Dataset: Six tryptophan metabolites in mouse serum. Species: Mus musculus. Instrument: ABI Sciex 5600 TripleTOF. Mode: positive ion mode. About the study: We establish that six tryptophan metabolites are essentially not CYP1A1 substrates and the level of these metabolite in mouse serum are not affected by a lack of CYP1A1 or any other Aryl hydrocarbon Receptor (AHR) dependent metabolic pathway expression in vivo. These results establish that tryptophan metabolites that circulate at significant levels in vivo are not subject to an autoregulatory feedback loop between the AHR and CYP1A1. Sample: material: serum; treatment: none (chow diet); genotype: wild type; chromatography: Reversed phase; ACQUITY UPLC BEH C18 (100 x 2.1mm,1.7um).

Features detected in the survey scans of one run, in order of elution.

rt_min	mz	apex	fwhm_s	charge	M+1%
10.49	794.4789	1.1e3	8	-	-
10.49	977.1292	1.0e3	16	1	52
10.49	972.1379	1.0e3	13	3	211
10.49	977.9066	9.7e2	10	1	95
10.49	876.1278	9.3e2	13	-	-
10.49	978.4616	8.3e2	21	-	-
10.49	978.5789	7.2e2	16	3	129
10.49	989.0280	7.1e2	13	-	-
10.49	982.5679	6.8e2	16	-	-
10.49	982.2500	6.7e2	16	-	-
10.49	877.4170	5.9e2	16	-	-
10.49	877.5207	5.8e2	13	-	-
10.49	978.3569	4.9e2	13	3	136
10.49	981.3557	4.8e2	23	-	-
10.49	989.2586	4.4e2	13	-	-
10.49	968.0423	4.2e2	13	-	-
10.49	983.1209	3.9e2	23	-	-
10.49	991.1421	3.4e2	18	-	-
10.49	991.2554	3.3e2	26	-	-
10.53	935.6787	1.5e3	8	-	-
10.53	956.9110	1.2e3	16	-	-
10.53	960.5799	8.5e2	16	-	-
10.53	966.3534	8.3e2	13	-	-
10.53	979.8084	7.5e2	10	-	-
10.53	958.6885	7.4e2	13	-	-
10.53	982.3568	6.8e2	16	-	-
10.53	990.7050	6.2e2	10	-	-
10.53	990.9148	4.6e2	18	-	-
10.53	962.3478	4.3e2	18	-	-
10.53	989.6742	3.7e2	21	-	-
10.58	387.1997	1.0e3	16	-	-
10.58	981.1262	6.7e2	13	-	-
10.58	966.6901	5.2e2	16	-	-
10.58	966.5720	4.8e2	10	-	-
10.62	986.5825	1.4e3	10	-	-
10.62	986.3629	9.1e2	13	-	-
10.62	971.5780	8.1e2	16	-	-
10.62	874.3234	6.6e2	16	-	-
10.62	877.1187	5.7e2	16	-	-
10.62	877.3178	5.4e2	18	-	-
10.66	971.4679	1.0e3	18	-	-
10.66	974.1303	7.6e2	18	3	198
10.66	966.8010	5.2e2	10	-	-
10.71	974.5784	1.9e3	18	-	-
10.75	313.1391	2.0e3	13	-	-
10.75	302.1752	8.2e2	10	-	-
10.75	973.2541	6.0e2	18	-	-
10.79	478.2588	2.0e3	10	-	-
10.79	369.1214	1.9e3	16	-	-
10.79	460.2521	1.5e3	8	-	-
10.79	492.2732	1.5e3	13	-	-
10.79	843.3770	1.2e3	26	-	-
10.79	528.2973	8.7e2	13	-	-
10.79	975.1421	5.9e2	21	-	-
10.79	812.4096	5.4e2	23	-	-
10.79	510.2818	3.8e2	21	-	-
10.84	979.6769	9.1e2	10	-	-
10.88	341.1920	2.1e3	26	-	-
10.88	325.1599	9.9e2	13	-	-
10.97	383.2038	1.6e3	16	-	-
11.01	213.1479	2.0e3	16	-	-
11.01	773.9369	1.2e3	16	-	-
11.01	301.1990	1.2e3	23	-	-
11.01	536.2634	1.0e3	31	-	-
11.01	319.2398	6.6e2	18	-	-
11.01	497.7231	5.6e2	16	-	-
11.01	561.7263	4.9e2	28	-	-
11.01	480.3342	2.9e2	18	-	-
11.05	535.2685	2.1e3	21	2	71
11.05	504.7628	1.7e3	13	-	-
11.05	427.1920	1.6e3	13	-	-
11.05	522.8921	1.5e3	13	-	-
11.05	564.9080	1.2e3	16	-	-
11.05	538.7787	1.2e3	26	-	-
11.05	817.9042	1.2e3	23	2	95
11.05	534.7462	1.1e3	8	-	-
11.05	468.5032	1.1e3	16	-	-
11.05	486.6336	1.1e3	16	-	-
11.05	524.7405	1.0e3	21	2	95
11.05	559.3379	8.8e2	13	-	-
11.05	545.7223	8.5e2	26	-	-
11.05	545.0103	8.4e2	16	-	-
11.05	526.5109	8.2e2	23	-	-
11.05	276.6034	7.9e2	16	-	-
11.05	514.6604	7.8e2	13	-	-
11.05	288.1149	7.4e2	18	-	-
11.05	460.8031	6.8e2	18	-	-
11.05	592.2253	6.7e2	23	-	-
11.05	519.2213	6.1e2	16	-	-
11.05	506.7293	6.0e2	8	-	-
11.05	271.1237	5.6e2	26	-	-
11.05	469.5129	5.6e2	13	-	-
11.05	516.7382	5.5e2	18	2	49
11.05	502.2552	4.7e2	26	-	-
11.05	487.6494	4.5e2	10	-	-
11.05	118.0854	4.2e2	28	-	-
11.05	268.6000	3.5e2	36	-	-
11.10	806.9105	2.2e3	13	2	92
11.10	533.7481	1.9e3	21	2	95
11.10	613.2400	1.6e3	16	1	34
11.10	803.9027	1.4e3	18	2	72
11.10	285.1075	1.3e3	28	2	35
11.10	276.1028	1.2e3	23	-	-
11.10	792.9097	1.2e3	16	2	119
11.10	584.0706	1.1e3	18	-	-
11.10	583.3350	1.0e3	16	-	-
11.10	479.2665	9.8e2	16	-	-
11.10	395.1670	9.4e2	18	-	-
11.10	278.6058	8.2e2	21	-	-
11.10	518.2239	7.2e2	18	-	-
11.10	281.1730	6.5e2	21	-	-
11.10	413.2652	6.5e2	23	-	-
11.10	814.8912	6.4e2	13	-	-
11.10	822.3803	6.2e2	21	2	124
11.10	289.1125	5.8e2	26	-	-
11.10	607.4341	5.3e2	18	-	-
11.10	557.2498	4.8e2	21	-	-
11.10	565.9683	4.5e2	21	-	-
11.10	833.3621	4.4e2	18	-	-
11.10	296.6162	4.3e2	28	-	-
11.10	830.8614	3.9e2	28	-	-
11.10	258.0933	2.9e2	18	-	-
11.10	595.2305	2.0e2	16	-	-
11.14	811.3846	2.0e3	21	2	125
11.14	229.1423	1.6e3	13	-	-
11.14	267.0966	1.2e3	23	2	41
11.14	337.2510	1.2e3	26	1	37
11.14	553.7411	1.2e3	18	-	-
11.14	774.4438	1.0e3	18	-	-
11.14	450.2643	1.0e3	23	-	-
11.14	287.6101	8.1e2	31	2	60
11.14	496.7044	7.8e2	26	-	-
11.14	809.4057	7.2e2	10	2	97
11.14	611.2197	6.0e2	10	-	-
11.14	319.1605	5.8e2	18	-	-
11.14	513.2672	4.6e2	26	-	-
11.14	259.6139	4.2e2	26	-	-
11.14	821.8711	3.6e2	16	-	-
11.14	250.6087	3.4e2	28	-	-
11.14	263.1331	3.1e2	28	-	-
11.14	852.4267	2.8e2	18	-	-
11.14	162.0745	2.8e2	18	-	-
11.18	551.1965	1.7e3	31	1	49
11.18	828.8927	1.6e3	18	2	88
11.18	357.1885	1.4e3	13	-	-
11.18	277.1410	1.0e3	13	-	-
11.18	533.1847	9.9e2	26	1	40
11.18	281.1081	9.8e2	28	-	-
11.18	279.1093	9.0e2	18	-	-
11.18	537.2610	8.8e2	21	-	-
11.18	546.2576	7.4e2	21	-	-
11.18	237.1475	6.0e2	10	-	-
11.18	478.7456	5.7e2	21	-	-
11.18	828.3582	5.6e2	23	-	-
11.18	547.2630	5.6e2	13	-	-
11.18	329.1937	5.1e2	36	-	-
11.18	616.2366	3.3e2	21	-	-
11.22	409.1807	1.5e3	10	-	-
11.22	243.1574	1.2e3	10	-	-
11.22	369.1863	1.1e3	57	-	-
11.22	785.4791	3.9e2	13	-	-
11.27	519.2966	7.8e2	26	-	-
11.27	487.3013	6.0e2	13	-	-
11.27	323.0704	2.7e2	31	-	-
11.27	381.1879	2.5e2	18	-	-
11.27	269.1335	2.2e2	31	-	-
11.31	469.2384	2.2e3	13	-	-
11.31	455.2219	1.6e3	8	-	-
11.35	309.1661	1.3e3	18	-	-
11.35	353.1920	8.5e2	13	-	-
11.35	512.2653	7.5e2	23	-	-
11.35	355.1721	7.1e2	16	-	-
11.35	970.5002	2.5e2	18	-	-
11.40	637.1889	4.5e2	21	-	-
11.44	520.2674	1.9e3	23	-	-
11.44	515.3120	5.6e2	28	-	-
11.48	371.2559	2.2e3	16	-	-
11.48	485.2326	1.7e3	16	-	-
11.48	485.2807	2.5e2	10	-	-
11.53	631.3454	1.2e3	13	-	-
11.53	549.2347	1.2e3	8	-	-
11.53	337.2515	8.2e2	10	-	-
11.53	244.6361	7.2e2	10	-	-
11.53	671.3317	4.4e2	18	1	57
11.53	369.2231	4.3e2	16	-	-
11.53	436.2515	3.1e2	10	-	-
11.53	615.2382	3.0e2	18	-	-
11.53	595.2323	2.9e2	16	-	-
11.53	970.3607	2.7e2	49	-	-
11.53	583.3284	1.9e2	28	-	-
11.53	96.9599	1.8e2	62	-	-
11.53	492.3181	1.7e2	16	-	-
11.57	465.2811	1.5e3	26	-	-
11.57	401.2155	1.4e3	13	-	-
11.57	521.2702	7.6e2	49	-	-
11.57	351.1762	4.6e2	13	-	-
11.57	711.4434	4.2e2	10	-	-
11.57	321.1655	3.8e2	16	-	-
11.57	413.2598	3.0e2	18	-	-
11.57	295.1495	2.7e2	10	-	-
11.61	383.2016	2.0e3	13	1	27
11.61	483.2927	5.7e2	18	-	-
11.61	343.2100	4.9e2	10	-	-
11.61	552.3284	2.1e2	21	-	-
11.61	469.3258	1.9e2	13	-	-
11.66	457.3286	1.8e3	10	-	-
11.66	497.3211	1.7e3	8	-	-
11.66	237.1471	1.6e3	8	-	-
11.66	277.1396	1.4e3	26	1	20
11.66	367.2136	2.2e2	18	-	-
11.70	228.1943	2.0e3	16	-	-
11.79	342.1118	1.7e3	13	1	33
11.79	333.1625	5.9e2	8	-	-
11.79	327.1534	5.7e2	8	-	-
11.79	158.1525	4.2e2	21	-	-
11.79	489.3108	3.0e2	16	-	-
11.79	970.6924	1.5e2	23	-	-
11.79	89.9391	1.0e2	21	-	-
11.83	365.1911	6.3e2	10	-	-
11.83	378.2829	5.9e2	13	-	-
11.83	645.3243	3.7e2	13	-	-
11.83	211.1317	3.6e2	52	-	-
11.83	229.1201	3.3e2	16	-	-
11.83	253.1424	3.1e2	31	-	-
11.83	61.0391	1.7e2	31	-	-
11.83	55.0078	1.7e2	21	-	-
11.83	128.9518	1.6e2	21	-	-
11.83	263.1370	1.4e2	18	-	-
11.87	255.1580	1.4e3	16	-	-
11.87	237.1472	1.4e3	13	-	-
11.87	158.9603	6.7e2	75	-	-
11.87	542.2493	6.6e2	16	-	-
11.87	433.2542	5.6e2	13	-	-
11.87	112.9548	4.2e2	49	-	-
11.87	455.2676	3.9e2	28	-	-
11.87	411.2398	3.5e2	18	-	-
11.87	970.4760	3.5e2	28	-	-
11.87	422.2610	2.8e2	13	-	-
11.87	621.3768	2.7e2	10	-	-
11.87	98.9602	1.6e2	21	-	-
11.87	331.2621	1.2e2	16	-	-
11.92	279.1546	6.7e2	10	-	-
11.96	477.2832	3.3e2	18	-	-
12.00	227.1629	2.2e3	8	-	-
12.00	342.2623	1.2e3	16	-	-
12.04	261.1454	7.1e2	16	-	-
12.04	267.1566	5.8e2	13	-	-
12.04	221.1523	5.4e2	21	-	-
12.04	347.1821	4.2e2	16	-	-
12.04	665.4046	3.4e2	13	-	-
12.04	431.3103	2.2e2	21	-	-
12.09	401.2175	1.2e3	18	-	-
12.09	369.1867	9.2e2	8	-	-
12.09	481.2383	8.5e2	16	-	-
12.09	521.3076	8.3e2	16	-	-
12.09	377.2290	7.6e2	10	-	-
12.09	478.3022	6.7e2	18	-	-
12.09	565.3364	5.4e2	13	-	-
12.09	572.2143	4.5e2	28	-	-
12.09	580.3469	4.4e2	18	-	-
12.09	373.2141	4.2e2	21	-	-
12.09	497.3221	4.0e2	21	-	-
12.09	540.8442	4.0e2	10	-	-
12.09	530.3120	3.5e2	16	-	-
12.09	511.2986	3.5e2	31	-	-
12.09	975.5958	2.8e2	21	-	-
12.09	289.1387	2.8e2	13	-	-
12.09	140.0669	2.3e2	49	-	-
12.13	467.2238	4.3e2	16	-	-
12.13	505.2338	3.8e2	21	-	-
12.13	447.3048	3.5e2	13	-	-
12.13	429.3326	2.7e2	31	-	-
12.13	997.1584	2.2e2	18	-	-
12.13	238.1495	2.2e2	16	-	-
12.13	233.1513	1.9e2	18	-	-
12.17	439.3170	1.5e3	16	-	-
12.17	383.2916	4.4e2	13	-	-
12.17	503.2933	3.0e2	16	-	-
12.17	335.1803	2.7e2	31	-	-
12.17	373.0996	1.5e2	16	-	-
12.22	323.1820	1.5e3	16	-	-
12.22	631.3470	6.2e2	21	-	-
12.22	671.3348	2.5e2	28	-	-
12.22	253.1785	2.0e2	31	-	-
12.22	69.9929	1.7e2	39	-	-
12.26	415.2308	1.9e3	13	-	-
12.26	473.3216	1.8e3	23	-	-
12.26	487.3017	6.9e2	28	-	-
12.26	433.2452	6.3e2	23	-	-
12.26	291.1551	5.5e2	28	-	-
12.26	376.2333	3.5e2	16	-	-
12.26	411.2317	3.0e2	16	-	-
12.26	447.3444	2.3e2	39	-	-
12.26	60.0437	1.9e2	41	-	-
12.30	423.1959	1.9e3	16	-	-
12.30	353.1562	1.7e3	21	1	33
12.30	365.1922	1.4e3	16	-	-
12.30	357.2244	8.0e2	10	-	-
12.30	281.1716	6.9e2	23	-	-
12.30	418.2483	6.4e2	16	-	-
12.30	321.1662	5.2e2	34	-	-
12.30	237.1837	4.4e2	21	-	-
12.30	309.1624	1.6e2	10	-	-
12.35	253.1411	1.5e3	16	-	-
12.35	365.1897	9.2e2	23	-	-
12.35	431.1978	8.0e2	16	-	-
12.35	629.3279	4.9e2	21	-	-
12.35	372.0974	4.2e2	28	-	-
12.35	392.2253	4.0e2	16	-	-
12.39	595.3455	1.8e3	13	-	-
12.39	297.1662	1.7e3	16	-	-
12.39	497.2679	8.3e2	18	-	-
12.39	366.1368	7.9e2	13	-	-
12.39	550.3283	7.7e2	13	-	-
12.39	579.2829	7.3e2	21	-	-
12.39	213.1083	6.6e2	75	-	-
12.39	366.1945	6.3e2	18	-	-
12.39	266.1716	5.6e2	28	-	-
12.39	335.1264	5.3e2	31	-	-
12.39	375.2351	5.1e2	23	-	-
12.39	409.2178	4.7e2	49	-	-
12.39	455.2610	4.7e2	28	-	-
12.39	451.2853	4.1e2	16	-	-
12.39	162.0758	4.0e2	21	-	-
12.39	393.2236	3.3e2	16	-	-
12.39	513.2943	3.1e2	41	-	-
12.39	320.2427	2.5e2	18	-	-
12.43	506.2985	7.3e2	21	-	-
12.43	485.2859	5.8e2	18	-	-
12.43	638.3795	5.6e2	8	-	-
12.43	491.3170	4.2e2	18	-	-
12.43	388.2680	3.6e2	21	-	-
12.43	569.2871	2.6e2	21	-	-
12.48	518.3238	1.8e3	23	1	27
12.48	558.3135	1.6e3	13	1	36
12.48	559.3156	4.3e2	21	-	-
12.52	431.3126	8.6e2	16	-	-
12.52	725.5525	7.9e2	13	-	-
12.52	387.1776	7.8e2	23	-	-
12.52	413.3047	7.3e2	28	-	-
12.52	487.3383	5.5e2	31	-	-
12.52	470.5347	4.9e2	26	-	-
12.56	397.3057	2.0e3	8	-	-
12.56	457.3257	1.6e3	13	-	-
12.56	369.2216	7.7e2	21	-	-
12.56	541.2747	3.7e2	13	-	-
12.56	300.1258	3.3e2	21	-	-
12.56	601.3348	2.9e2	23	-	-
12.61	511.2856	1.5e3	18	1	37
12.61	621.2986	1.5e3	57	1	39
12.61	278.6144	9.4e2	21	2	49
12.61	631.3405	6.3e2	23	-	-
12.61	457.2859	6.0e2	18	-	-
12.61	546.2649	5.9e2	23	-	-
12.61	263.1614	4.4e2	23	-	-
12.61	331.2615	3.5e2	28	-	-
12.61	277.1780	3.1e2	18	-	-
12.65	603.2881	2.0e3	26	1	29
12.65	999.5941	2.0e3	13	-	-
12.65	471.3010	1.2e3	23	-	-
12.65	521.2687	6.9e2	34	-	-
12.65	476.2787	6.6e2	31	-	-
12.65	305.1700	5.6e2	36	-	-
12.65	579.2901	5.5e2	23	-	-
12.65	265.1793	5.4e2	26	-	-
12.65	494.2927	5.3e2	28	-	-
12.65	635.3879	5.0e2	31	-	-
12.65	481.2374	4.8e2	26	-	-
12.65	403.2392	3.7e2	21	-	-
12.69	556.2189	1.9e3	21	1	37
12.69	579.3512	1.6e3	8	-	-
12.69	504.2719	1.5e3	21	-	-
12.69	535.3252	1.5e3	10	-	-
12.69	553.2108	1.4e3	18	-	-
12.69	437.3010	1.4e3	13	-	-
12.69	643.2811	1.4e3	31	-	-
12.69	637.4084	1.3e3	13	-	-
12.69	576.8711	1.2e3	10	2	47
12.69	495.3057	1.2e3	23	-	-
12.69	557.3364	1.1e3	10	2	93
12.69	472.3066	1.1e3	13	-	-
12.69	337.1972	1.1e3	18	-	-
12.69	491.2977	1.0e3	16	-	-
12.69	726.5542	8.6e2	13	-	-
12.69	293.1718	8.0e2	26	-	-
12.69	299.1270	7.8e2	23	-	-
12.69	251.1619	7.7e2	23	-	-
12.69	126.9607	7.3e2	44	-	-
12.69	510.8353	7.2e2	10	-	-
12.69	671.3338	6.9e2	16	-	-
12.69	511.3300	6.8e2	10	-	-
12.69	361.2723	6.4e2	13	-	-
12.69	226.1784	6.0e2	28	-	-
12.69	319.1846	5.7e2	28	-	-
12.69	171.1012	5.0e2	10	-	-
12.69	275.1615	4.7e2	16	-	-
12.69	283.1879	4.2e2	16	-	-
12.69	211.1655	4.1e2	23	-	-
12.69	349.1988	3.8e2	44	-	-
12.69	320.1591	3.3e2	16	-	-
